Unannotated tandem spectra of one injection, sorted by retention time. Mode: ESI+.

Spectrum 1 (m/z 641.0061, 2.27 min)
mz,intensity
189.958,13
212.076,19
231.916,15
252.935,22
299.941,14
339.168,22
388.868,17
391.373,15
393.975,30
395.962,15
433.007,12
435.864,19
449.886,15
471.097,14
483.061,19
504.968,18
519.471,19
540.004,12
592.962,12
601.803,15
602.021,43
641.000,100

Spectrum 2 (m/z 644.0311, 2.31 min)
mz,intensity
227.986,13
249.267,15
313.016,22
325.145,14
418.077,13
451.040,15
480.788,12
499.869,25
506.219,14
516.793,12
522.993,17
526.198,12
546.041,12
581.882,19
582.026,13
598.245,13
602.017,23
617.961,33
619.617,16
640.997,100
641.466,13
641.504,15

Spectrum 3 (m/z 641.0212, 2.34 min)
mz,intensity
172.947,56
219.021,49
227.887,71
274.019,51
309.963,69
328.901,45
339.217,65
381.971,49
386.794,75
400.851,45
426.403,65
430.904,45
435.329,45
436.935,100
445.035,55
505.055,73
542.575,47
566.746,49
566.876,49
583.018,60
590.013,45
602.014,100

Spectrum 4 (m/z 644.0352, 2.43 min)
mz,intensity
161.029,25
186.909,18
247.937,20
357.866,21
400.054,22
401.836,23
405.317,24
416.959,18
432.122,18
432.759,27
455.991,18
475.025,18
479.993,21
488.504,21
500.000,18
548.999,23
550.874,41
562.860,19
572.037,19
602.019,32
641.009,100
641.501,28

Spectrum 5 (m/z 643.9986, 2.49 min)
mz,intensity
166.880,20
261.912,20
271.051,20
321.330,21
331.948,20
366.015,24
442.976,21
447.042,19
477.043,20
480.007,22
482.972,17
502.775,17
504.998,20
519.986,20
523.000,17
535.034,26
551.079,25
554.620,20
554.941,17
583.036,20
603.028,21
641.004,100

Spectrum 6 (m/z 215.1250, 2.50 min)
mz,intensity
83.085,9
86.058,6
113.135,7
146.996,8
155.130,11
159.012,11
179.109,5
192.927,9
192.957,10
197.220,12
200.858,5
215.128,100

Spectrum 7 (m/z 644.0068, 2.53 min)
mz,intensity
83.021,4
107.967,2
217.083,3
308.995,2
423.016,3
448.514,2
477.144,2
518.016,5
519.864,2
523.970,2
537.947,2
542.926,2
549.510,3
565.332,2
567.476,2
575.605,2
601.663,2
602.027,16
606.129,3
622.074,2
641.509,4
644.010,100

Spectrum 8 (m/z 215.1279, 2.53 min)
mz,intensity
84.959,7
101.004,7
115.051,10
136.931,7
153.094,9
159.076,7
164.003,6
168.974,13
169.105,6
187.923,6
191.024,6
192.970,7
215.127,100

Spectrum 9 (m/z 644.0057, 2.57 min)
mz,intensity
189.087,4
222.921,4
247.936,4
280.042,3
282.971,3
290.975,4
308.934,5
359.030,3
377.729,4
384.969,3
409.247,3
432.935,5
456.003,9
461.943,5
520.006,3
582.729,4
600.125,4
602.030,15
641.012,15
641.336,4
642.025,4
644.010,100

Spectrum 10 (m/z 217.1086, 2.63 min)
mz,intensity
128.983,6
134.932,10
157.025,8
165.007,6
166.956,13
175.039,11
183.107,8
192.946,5
205.067,5
217.107,100

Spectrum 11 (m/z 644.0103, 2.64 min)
mz,intensity
155.101,3
188.919,5
252.850,4
288.929,4
304.910,3
306.897,3
332.843,3
338.918,4
350.944,3
445.520,4
493.179,5
513.937,3
531.992,3
540.609,4
562.005,3
568.031,4
570.069,4
597.334,4
602.037,6
624.100,4
641.008,11
644.011,100

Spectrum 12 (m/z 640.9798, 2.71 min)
mz,intensity
170.996,17
247.927,30
254.926,18
316.947,20
333.074,19
335.203,16
357.262,17
373.972,16
419.485,16
441.856,23
451.988,21
459.931,19
465.953,27
489.915,17
540.946,16
545.013,23
581.965,17
599.940,15
602.021,100
603.045,23
619.954,19
619.985,23

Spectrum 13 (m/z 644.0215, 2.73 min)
mz,intensity
135.002,18
207.143,22
217.110,19
225.973,19
243.096,25
270.988,23
288.924,17
323.961,21
352.944,19
410.995,19
433.057,20
521.994,21
537.996,21
577.123,21
582.992,22
583.080,23
602.025,100
603.957,38
623.218,22
641.013,51
641.498,53
642.008,22

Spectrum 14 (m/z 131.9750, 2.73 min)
mz,intensity
79.000,11
86.096,100
88.013,7
103.056,8
113.964,10
122.016,11

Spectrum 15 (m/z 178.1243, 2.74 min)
mz,intensity
91.055,7
98.974,6
101.004,8
119.045,20
125.972,9
136.926,12
155.975,15
157.020,12
178.124,100

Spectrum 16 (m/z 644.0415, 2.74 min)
mz,intensity
272.901,20
290.930,38
300.916,24
316.945,32
327.999,32
331.963,22
378.912,38
393.972,20
422.962,28
435.988,24
477.369,28
479.974,23
487.112,29
499.983,20
512.989,34
516.827,22
533.627,31
540.866,26
562.032,51
602.030,100
625.635,28
628.285,25

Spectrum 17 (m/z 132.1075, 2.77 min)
mz,intensity
80.993,10
83.974,9
86.095,100
87.098,10
92.899,8
102.082,7
119.020,22
122.021,10
132.105,50

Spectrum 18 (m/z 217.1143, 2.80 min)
mz,intensity
84.959,31
113.022,59
127.036,59
155.069,57
157.103,38
159.079,53
163.137,100
173.076,45
178.030,60
196.140,47
213.015,79

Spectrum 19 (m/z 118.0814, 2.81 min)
mz,intensity
91.021,100

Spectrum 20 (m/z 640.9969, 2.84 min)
mz,intensity
102.055,79
208.064,81
220.886,72
231.122,79
310.038,70
316.987,56
332.934,56
354.178,60
357.963,100
396.947,63
413.990,79
415.969,58
443.194,58
513.095,84
517.999,95
518.820,58
560.502,81
594.813,58
599.956,72
602.019,91
619.972,60
626.454,60

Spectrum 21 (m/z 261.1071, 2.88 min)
mz,intensity
121.063,85
166.067,76
166.946,59
166.979,62
174.958,74
219.103,100
227.130,65
248.124,68
250.972,88

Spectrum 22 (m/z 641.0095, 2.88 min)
mz,intensity
143.049,37
247.785,35
255.882,35
259.040,42
316.989,34
342.970,37
435.980,35
458.830,52
464.946,37
476.013,48
503.026,35
518.003,37
528.931,37
542.016,49
562.014,65
565.025,37
567.146,45
580.058,48
588.727,35
589.449,34
602.019,100
641.010,35

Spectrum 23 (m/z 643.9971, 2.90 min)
mz,intensity
143.084,5
188.916,5
293.103,5
355.111,5
387.796,4
423.000,12
431.997,5
441.967,5
526.027,6
538.868,6
540.005,5
576.948,11
602.010,12
603.050,5
610.159,6
612.044,5
617.973,5
624.039,5
641.010,27
642.212,5
642.494,5
644.006,100

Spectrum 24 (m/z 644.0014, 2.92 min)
mz,intensity
181.960,58
226.035,48
246.992,50
254.928,42
264.826,37
338.873,38
372.872,40
386.919,42
397.344,52
431.162,50
435.098,47
498.009,52
502.898,52
512.999,42
522.922,38
552.110,60
561.991,47
563.016,45
582.005,100
601.999,47
640.985,78
641.511,40

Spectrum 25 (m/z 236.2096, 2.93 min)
mz,intensity
84.958,19
88.074,33
131.085,26
133.099,100
134.102,27
136.117,40
147.121,19
150.124,55
152.991,19
155.977,26
163.072,27
168.018,47
191.043,22
195.103,27
207.059,24
219.174,23
219.200,34
223.054,29
231.983,20

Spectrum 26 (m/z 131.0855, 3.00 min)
mz,intensity
86.095,74
97.007,12
103.055,7
113.962,10
120.027,7
122.022,9
131.083,100

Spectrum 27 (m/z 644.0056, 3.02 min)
mz,intensity
168.893,7
214.960,7
224.969,6
270.038,6
309.183,6
327.895,7
330.873,7
351.017,6
448.892,7
500.689,8
513.025,7
546.790,7
564.901,6
577.815,8
579.921,7
583.282,6
602.008,10
603.034,6
638.983,7
641.006,26
641.504,11
644.013,100

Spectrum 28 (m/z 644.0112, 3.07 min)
mz,intensity
168.972,1
203.940,1
231.020,1
245.110,1
252.921,1
273.094,1
338.913,2
343.340,1
376.990,1
415.201,1
420.307,1
522.210,1
541.290,1
563.238,1
582.759,1
602.029,4
622.038,2
641.004,11
641.512,3
641.979,1
642.023,2
644.012,100

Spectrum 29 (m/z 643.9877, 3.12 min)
mz,intensity
101.004,32
218.889,44
230.114,34
247.087,41
253.059,37
270.853,30
304.079,42
381.026,32
388.925,37
396.040,30
436.984,37
442.893,37
448.891,39
461.165,35
482.995,49
487.879,35
549.052,49
587.801,39
602.022,100
620.897,35
622.017,46
641.029,39

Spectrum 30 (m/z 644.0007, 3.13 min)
mz,intensity
115.034,52
130.931,46
212.919,89
239.944,43
275.050,45
360.233,52
375.954,61
377.161,45
381.073,41
429.993,43
452.969,50
461.927,48
481.059,66
495.181,63
527.486,57
541.017,52
543.001,48
586.939,41
602.014,66
603.026,46
640.952,54
641.009,100

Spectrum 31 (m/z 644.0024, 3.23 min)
mz,intensity
247.037,3
261.082,3
305.042,3
330.002,3
367.723,3
381.110,4
384.015,4
416.985,3
456.959,6
480.249,4
521.887,3
530.957,3
534.494,4
547.101,4
550.873,4
554.440,4
582.016,4
582.942,4
602.016,5
625.002,4
641.000,14
644.011,100

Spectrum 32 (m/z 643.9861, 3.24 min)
mz,intensity
230.070,30
269.996,28
299.992,48
313.200,38
326.095,27
337.958,30
344.824,32
405.050,33
442.775,35
456.737,29
463.101,41
495.253,34
520.390,43
526.822,32
554.029,44
557.049,33
601.977,63
602.033,57
621.104,28
641.004,100
641.142,35
641.491,43

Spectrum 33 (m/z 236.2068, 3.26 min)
mz,intensity
95.086,43
115.053,42
121.061,29
133.103,100
134.095,77
147.118,35
149.959,32
150.125,86
157.989,39
163.024,51
189.094,32
193.962,32
201.038,30
201.161,48
214.014,40
219.172,100
222.054,29
227.093,68

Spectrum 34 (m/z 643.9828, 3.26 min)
mz,intensity
150.892,55
232.924,52
236.071,52
288.899,57
356.980,64
365.131,48
374.055,61
411.944,70
505.025,59
514.931,48
518.007,59
530.937,48
538.543,80
542.011,61
543.960,68
557.972,100
602.033,59
604.018,57
621.504,68
637.962,66
640.994,50
642.137,52

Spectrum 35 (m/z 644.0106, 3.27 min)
mz,intensity
227.911,7
246.921,9
263.053,7
271.931,7
272.934,8
309.948,10
338.903,8
354.877,9
500.999,9
516.018,11
538.994,9
554.829,10
558.898,8
594.976,8
599.449,9
599.959,11
601.974,10
610.862,9
617.184,8
619.149,10
641.428,8
644.009,100

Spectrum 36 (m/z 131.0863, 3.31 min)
mz,intensity
86.096,44
104.009,3
113.958,5
116.064,4
122.018,3
131.086,100

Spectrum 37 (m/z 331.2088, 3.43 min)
mz,intensity
133.084,6
137.009,9
137.097,5
142.992,6
151.156,10
225.063,7
229.082,5
307.080,7
310.994,5
314.208,4
329.191,5
331.208,100

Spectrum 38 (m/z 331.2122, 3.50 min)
mz,intensity
123.007,5
133.098,3
184.069,4
268.217,3
273.138,5
295.018,4
303.061,3
308.197,4
309.013,3
328.012,3
329.121,4
329.192,34
331.211,100

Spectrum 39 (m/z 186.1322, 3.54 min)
mz,intensity
75.025,19
83.050,9
84.956,8
107.052,20
113.026,13
127.092,13
131.082,9
135.082,10
143.994,17
145.102,27
160.069,9
161.972,8
162.103,10
163.000,9
163.115,100
163.936,11
164.113,9
165.118,15
175.041,11
181.019,18
181.093,12
181.120,45

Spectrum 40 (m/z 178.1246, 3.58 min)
mz,intensity
91.055,16
117.003,21
119.048,100
134.994,18
135.978,34
143.969,24
147.049,29
162.130,15
167.048,28
168.962,13

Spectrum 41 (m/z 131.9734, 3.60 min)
mz,intensity
86.053,10
86.096,100
103.056,6
104.009,7
114.965,12
126.997,7

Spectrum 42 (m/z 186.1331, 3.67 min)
mz,intensity
75.026,5
77.007,6
95.013,4
112.976,6
121.069,14
127.091,7
161.099,6
162.009,6
162.992,6
163.115,100
164.116,8
169.120,7
173.082,7
179.952,10
180.109,6
181.028,10
181.129,65
181.953,14
182.139,9

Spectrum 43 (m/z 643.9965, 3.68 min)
mz,intensity
227.931,40
230.772,35
261.949,47
263.060,42
290.944,40
362.905,42
376.913,31
393.943,52
431.877,53
448.941,35
459.940,44
471.778,32
512.958,37
571.013,44
576.638,42
583.035,34
599.007,60
602.032,100
605.066,39
622.935,34
641.001,85
641.494,42

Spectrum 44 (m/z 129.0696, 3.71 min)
mz,intensity
102.091,2
129.069,100

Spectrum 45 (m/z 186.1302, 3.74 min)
mz,intensity
75.026,11
77.005,4
79.022,5
84.955,5
89.029,8
93.039,6
119.949,5
127.093,9
141.962,4
145.053,4
145.079,6
145.099,7
146.100,3
159.115,5
163.114,100
164.124,6
165.118,4
180.012,6
181.126,39
181.946,4
186.130,13

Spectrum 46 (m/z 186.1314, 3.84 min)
mz,intensity
75.022,8
79.023,5
117.073,7
119.086,9
121.068,12
125.061,8
127.095,19
128.065,6
128.097,5
131.089,9
138.972,6
141.073,10
142.074,10
144.992,7
157.100,18
163.084,9
163.117,100
181.052,8
181.097,6
181.127,23
181.958,6
186.130,15

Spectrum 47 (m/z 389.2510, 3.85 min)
mz,intensity
136.970,2
186.869,2
203.093,2
211.067,2
233.112,3
244.933,3
254.976,2
276.164,2
278.739,2
285.990,2
297.132,3
331.094,4
341.096,2
347.061,2
348.723,3
351.182,3
364.998,2
367.835,2
369.120,2
373.093,2
387.254,3
389.253,100

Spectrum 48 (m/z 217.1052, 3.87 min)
mz,intensity
136.904,7
147.992,6
161.131,7
193.134,11
195.065,6
197.013,7
217.104,100

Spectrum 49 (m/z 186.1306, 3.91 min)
mz,intensity
89.050,5
90.949,6
93.034,7
95.015,8
117.071,6
129.072,5
130.081,7
138.956,6
143.995,6
145.105,14
146.110,17
147.020,6
161.105,5
163.115,100
164.117,6
176.075,7
181.124,41
181.954,6
182.026,8
182.066,7
182.128,10
186.132,13

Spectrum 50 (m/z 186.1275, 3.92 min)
mz,intensity
75.026,26
76.026,5
79.021,6
85.100,6
97.032,5
99.060,5
107.055,15
118.944,4
121.071,5
127.094,7
128.091,5
131.089,4
135.016,6
135.948,7
137.056,7
145.106,29
157.100,6
158.060,6
163.001,5
163.116,100
181.127,51
186.130,15

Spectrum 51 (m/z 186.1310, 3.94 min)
mz,intensity
74.931,11
75.023,14
85.063,11
89.040,10
107.050,8
111.080,11
123.115,7
127.093,24
131.041,12
133.825,6
139.021,9
140.993,9
142.082,11
145.103,20
158.125,10
163.116,100
164.116,13
167.141,8
168.916,11
181.125,57
186.130,63

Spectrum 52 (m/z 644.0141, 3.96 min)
mz,intensity
185.951,7
246.996,12
263.013,13
285.944,11
319.099,11
343.710,14
358.244,7
384.049,17
401.961,11
407.094,8
412.934,7
426.794,7
456.000,8
518.009,9
521.196,14
534.634,9
558.976,10
562.970,9
570.272,8
579.055,11
640.027,9
644.010,100

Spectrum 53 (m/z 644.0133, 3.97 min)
mz,intensity
129.088,8
133.971,10
148.924,8
179.033,6
189.126,8
277.062,8
314.035,8
382.944,8
446.972,7
475.306,8
495.455,7
510.991,6
526.280,9
538.815,6
541.953,6
564.845,7
581.001,9
593.176,7
602.069,9
641.213,6
641.691,11
644.009,100

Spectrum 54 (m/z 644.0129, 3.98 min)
mz,intensity
99.984,9
160.921,9
186.877,10
303.118,8
356.210,9
364.788,10
367.246,7
412.255,9
414.826,11
435.965,7
463.152,8
471.933,8
472.156,8
477.323,7
483.798,9
523.449,8
555.546,8
584.168,9
640.400,7
641.004,22
641.260,9
644.009,100

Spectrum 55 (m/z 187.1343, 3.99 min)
mz,intensity
93.037,10
117.071,6
127.096,10
128.060,5
128.105,4
141.074,4
144.992,4
145.102,3
155.061,7
157.109,5
159.106,4
163.115,100
163.929,5
164.118,12
164.998,4
165.110,5
166.078,5
169.051,10
174.065,6
180.984,4
181.125,46
187.131,9

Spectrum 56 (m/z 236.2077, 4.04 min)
mz,intensity
76.927,30
95.084,47
105.064,100
131.047,37
133.099,82
143.009,40
150.130,38
151.133,70
159.105,27
179.110,40
193.935,50
201.163,57
220.175,35

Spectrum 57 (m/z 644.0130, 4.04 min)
mz,intensity
125.005,9
132.987,9
188.042,8
254.977,11
298.743,9
309.849,9
310.123,10
418.867,11
424.794,9
465.030,11
501.982,10
546.910,8
574.900,9
579.099,16
582.000,10
602.015,37
603.032,12
614.824,9
617.992,8
637.899,10
640.973,8
644.011,100

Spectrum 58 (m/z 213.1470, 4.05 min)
mz,intensity
89.057,7
101.004,6
149.937,9
161.991,7
167.044,7
172.952,13
175.982,10
185.120,12
190.865,11
194.072,6
195.097,7
195.123,12
197.099,7
200.964,10
209.137,10
213.145,100

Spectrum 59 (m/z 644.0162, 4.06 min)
mz,intensity
115.087,7
271.068,8
276.808,7
280.766,7
317.193,8
338.824,9
348.948,7
368.871,11
378.221,8
380.962,9
395.053,11
402.059,11
402.986,7
452.798,8
467.979,10
491.051,8
569.883,8
600.298,10
602.992,9
622.049,11
624.116,8
644.011,100

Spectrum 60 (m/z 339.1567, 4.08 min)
mz,intensity
89.060,7
107.049,7
111.044,9
126.034,8
135.121,10
145.009,10
150.100,8
177.038,7
193.966,7
205.080,7
249.110,7
259.157,10
261.914,8
279.112,9
288.121,8
293.150,8
294.210,11
317.127,7
320.159,11
320.289,7
332.362,7
339.158,100

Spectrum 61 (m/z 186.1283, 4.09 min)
mz,intensity
75.024,3
81.066,4
93.037,4
97.012,3
109.102,3
116.948,3
117.074,3
121.071,3
127.092,21
139.997,3
145.107,9
146.102,3
149.133,4
155.091,4
163.036,4
163.114,100
163.866,2
164.119,11
180.001,3
181.017,3
181.126,50
181.953,6

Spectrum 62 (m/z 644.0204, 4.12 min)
mz,intensity
169.020,5
261.938,5
266.113,5
307.136,4
374.919,5
380.866,4
383.923,4
397.977,5
473.147,5
501.254,4
527.005,5
539.467,5
543.818,6
549.175,7
579.800,6
591.393,4
600.815,5
622.047,6
625.045,5
631.519,6
641.002,15
644.014,100

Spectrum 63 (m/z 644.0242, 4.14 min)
mz,intensity
80.948,28
82.030,24
157.049,23
198.986,37
259.174,22
289.012,31
291.024,40
312.879,25
331.045,25
373.206,27
393.050,26
435.135,23
449.107,44
511.014,25
515.532,31
526.161,33
532.856,33
585.279,38
590.168,33
602.042,41
623.130,28
641.008,100

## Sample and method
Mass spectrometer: maXis
Study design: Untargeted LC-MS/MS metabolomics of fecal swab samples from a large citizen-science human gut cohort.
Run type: blank
Project: AmericanGut3K dataset
Keywords: Fecal
